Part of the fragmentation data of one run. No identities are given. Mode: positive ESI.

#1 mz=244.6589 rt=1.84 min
strong (>30%): 102.054 112.087 120.027 120.081 129.104 131.978 132.104 142.988 147.096 149.029 163.145 176.973 177.116 177.928 180.952 181.018 182.008 185.027 194.912 198.014 200.933 210.935 211.934 212.929 221.928 230.931 231.929 239.935

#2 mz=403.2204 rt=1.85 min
strong (>30%): 120.083 126.054 132.102 157.137 172.083 173.058 197.131 207.158 212.923 213.071 215.118 215.156 216.148 222.136 222.926 243.137 249.062 252.036 303.104 305.068 306.112 330.171 331.029 339.892 358.894 362.837 381.083 389.156

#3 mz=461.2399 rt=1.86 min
strong (>30%): 115.089 117.070 127.088 130.044 132.102 172.109 173.137 198.085 201.122 228.114 246.100 247.133 249.094 272.147 286.165 299.081 304.349 310.161 312.109 313.116 330.870 337.905 342.158 356.895 376.868 393.104 416.853 425.317

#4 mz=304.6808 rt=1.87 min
strong (>30%): 102.057 110.071 120.082 126.054 129.104 147.113 168.058 188.918 204.052 207.091 216.990 227.084 227.885 230.078 231.893 235.782 240.954 242.900 244.923 246.901 249.904 258.104 261.915 262.936 266.116 268.903 278.936 294.186

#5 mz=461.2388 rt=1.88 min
strong (>30%): 114.055 129.102 132.102 155.086 172.111 187.110 198.090 201.123 215.121 247.131 351.326 370.886 378.934
medium (5-30%): 113.073 115.087 127.085 162.011 187.092 210.118 277.883 323.784 341.827 344.859 349.895 362.947 382.425 383.905 413.494

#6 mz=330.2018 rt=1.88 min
strong (>30%): 110.074 129.104 131.056 199.113 203.831 203.910 217.121 218.133 229.116 229.158 231.006 237.123 243.090 255.110 260.928 267.980 270.934 276.900 278.863 281.899 285.109 286.148 294.121 294.927 299.907 310.075 317.122 318.058

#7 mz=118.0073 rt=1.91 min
strong (>30%): 97.990 103.054 112.980

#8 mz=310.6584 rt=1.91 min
strong (>30%): 102.056 129.104 139.053 169.065 175.083 175.966 197.130 204.035 209.954 226.976 228.743 228.921 232.922 232.961 233.895 238.166 239.073 244.000 260.941 261.935 271.192 271.899 276.902 278.956 286.909 294.924 299.907 306.993

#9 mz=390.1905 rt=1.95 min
strong (>30%): 102.056 129.099 130.103 132.101 134.941 139.095 141.069 143.117 149.025 159.078 187.074 197.129 225.178 230.139 233.955 254.081 268.942 276.895 285.163 293.906 309.184 310.073 310.375 310.913 312.922 359.883 363.858 368.885

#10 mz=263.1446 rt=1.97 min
strong (>30%): 116.062 117.033 120.079 136.077 139.090 143.980 143.997 147.123 150.061 156.987 170.964 199.934 201.067 206.067 210.924 212.917 213.949 214.934 228.924 230.931 231.954 234.949 236.951 238.876 245.024 250.957 254.970 256.965

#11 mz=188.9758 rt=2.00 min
strong (>30%): 97.990 103.953 106.955 116.932 122.950 129.020 129.999 133.062 134.095 134.941 140.965 143.074 143.989 147.978 152.961 174.990
medium (5-30%): 119.070 124.941 128.964 138.962 158.976 159.091 174.969 176.979

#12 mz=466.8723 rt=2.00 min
strong (>30%): 141.959 180.076 190.074 198.095 214.071 235.065 263.875 269.079 279.884 292.904 303.080 310.914 314.053 330.989 338.911 347.852 348.857 350.875 352.873 365.880 370.885 371.935 374.350 377.873 392.280 405.692 422.081 423.251

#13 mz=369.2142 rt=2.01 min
strong (>30%): 126.058 127.087 156.082 159.119 185.092 203.944 221.055 225.163 230.154 268.919 270.937 285.203 287.878 288.023 288.912 299.092 303.066 303.884 306.917 312.096 312.880 316.070 320.897 327.908 335.870 345.376 349.936 352.868

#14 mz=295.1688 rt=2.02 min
strong (>30%): 116.083 123.041 130.108 136.076 143.048 143.970 152.956 155.083 165.055 166.059 167.019 173.129 178.975 182.077 194.911 200.906 204.018 218.032 219.926 238.996 246.940 248.944 252.909 256.893 260.898 277.916 278.910 288.084

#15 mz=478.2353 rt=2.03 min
strong (>30%): 110.071 120.082 129.103 159.078 165.103 174.133 203.103 237.132 243.117 259.110 274.905 277.058 282.939 302.889 303.114 314.152 319.383 340.382 342.342 346.875 350.829 353.058 354.916 360.824 368.902 378.210 434.855 440.731

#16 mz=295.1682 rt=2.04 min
strong (>30%): 116.935 120.045 120.086 130.103 136.076 138.048 140.919 152.959 155.093 158.061 165.060 167.988 170.966 172.906 172.956 173.131 210.055 215.889 220.954 220.978 230.930 234.953 251.910 260.912 265.870 269.927 270.927 278.909

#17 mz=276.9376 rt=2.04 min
strong (>30%): 101.070 102.996 134.941 162.938 173.011 173.061 180.948 186.068 192.078 194.940 198.932 198.961 200.134 202.039 210.932 212.923 213.924 226.946 227.111 234.927 235.963 237.055 241.940 242.919 245.089 252.965 253.121 271.931

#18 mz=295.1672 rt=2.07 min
strong (>30%): 110.071 119.057 120.082 134.942 135.074 136.116 138.060 139.053 147.041 158.013 162.924 170.050 173.124 175.046 186.927 189.113 193.968 203.044 214.975 217.023 231.890 239.951 248.949 251.917 254.916 264.923 269.922 279.911

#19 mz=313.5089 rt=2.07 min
strong (>30%): 91.053 110.068 133.063 136.075 186.073 186.098 189.047 224.894 247.961 255.886 261.910 264.881 267.907 272.135 273.892 275.120 276.151 276.913 278.909 285.099 289.166 290.921 291.902 293.916 294.924 296.915 297.894 304.908

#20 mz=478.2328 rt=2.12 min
strong (>30%): 120.084 130.105 136.075 137.047 165.103 173.137 186.095 203.105 216.141 239.760 242.095 294.060 324.827 353.048 378.919 408.161 408.849
medium (5-30%): 159.079 186.133 231.103 244.095 312.672 314.201 326.069 355.060 384.936 396.105 463.179

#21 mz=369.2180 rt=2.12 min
strong (>30%): 127.089 136.075 155.081 157.094 199.110 215.156 226.150 240.080 242.107 243.143 248.912 248.940 270.135 270.925 271.878 273.179 281.995 288.927 289.132 295.748 306.331 307.862 309.009 312.376 323.233 330.888 333.881 339.208

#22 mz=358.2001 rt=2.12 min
strong (>30%): 113.069 129.100 164.054 166.065 181.096 185.070 196.918 209.089 222.941 229.152 229.991 233.940 245.116 250.938 252.868 264.059 268.903 270.132 271.176 278.929 282.878 282.913 290.897 298.898 300.883 305.892 309.916 313.884

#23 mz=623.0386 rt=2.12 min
strong (>30%): 379.163 457.713 540.011 591.544 623.035
medium (5-30%): 174.977 182.080 212.009 230.124 247.927 288.936 313.196 315.320 317.157 323.211 381.122 408.849 450.131 460.303 475.670 477.993 498.718 504.790 515.976 541.227 542.024 546.118 577.279

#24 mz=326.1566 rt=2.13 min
strong (>30%): 102.054 110.071 119.050 120.081 129.099 130.105 131.083 167.181 180.076 180.951 199.056 227.114 232.940 234.099 242.885 244.927 252.106 255.116 261.913 262.932 267.905 275.999 280.124 296.912 299.180 300.908 305.200 307.126

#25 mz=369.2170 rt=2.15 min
strong (>30%): 99.023 127.086 132.102 136.063 155.082 215.136 226.165 239.116 239.938 262.919 274.895 281.100 290.240 291.903 293.845 319.390 344.381 360.653 361.724
medium (5-30%): 183.005 189.099 261.192 271.898 272.880 279.931 308.344 319.892 327.139

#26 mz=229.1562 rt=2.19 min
strong (>30%): 101.950 107.067 116.071 116.934 124.028 124.066 128.966 136.086 141.957 144.087 148.946 149.002 152.962 155.916 163.941 168.076 168.923 169.029 169.949 170.975 174.933 182.940 185.054 196.926 200.947 203.953 224.915
medium (5-30%): 164.118

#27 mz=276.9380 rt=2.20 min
strong (>30%): 120.081 129.102 134.942 147.079 170.969 180.951 182.983 192.074 194.909 198.935 198.956 200.940 201.927 203.107 207.057 212.921 213.935 213.987 220.936 224.143 224.906 229.065 229.916 230.069 230.927 237.104 239.938 247.059

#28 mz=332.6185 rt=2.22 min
strong (>30%): 115.090 118.090 126.092 136.074 141.067 151.052 205.037 205.066 206.050 212.067 216.103 217.119 218.118 233.116 237.908 242.904 251.910 260.055 261.913 262.922 263.881 267.027 271.061 282.080 299.887 299.912 308.911 312.913

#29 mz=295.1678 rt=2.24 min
strong (>30%): 101.947 110.071 118.064 120.082 121.085 123.044 124.006 129.099 136.072 145.056 154.021 158.066 160.984 173.014 176.056 188.098 203.927 208.920 212.926 215.895 216.894 221.926 230.930 243.935 252.906 256.999 278.904 289.909

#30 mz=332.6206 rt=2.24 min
strong (>30%): 110.070 135.002 136.074 139.091 212.924 215.033 215.948 217.129 218.056 230.093 233.055 234.029 235.126 237.095 240.907 240.941 244.722 252.114 257.944 271.884 276.909 281.100 282.942 293.932 300.928 308.918 312.936 323.383

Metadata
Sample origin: Homo sapiens
Mass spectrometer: maXis
Method: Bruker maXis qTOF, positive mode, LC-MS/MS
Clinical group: cystic fibrosis
Extract: ethyl acetate then methanol
Material: sputum
Dataset: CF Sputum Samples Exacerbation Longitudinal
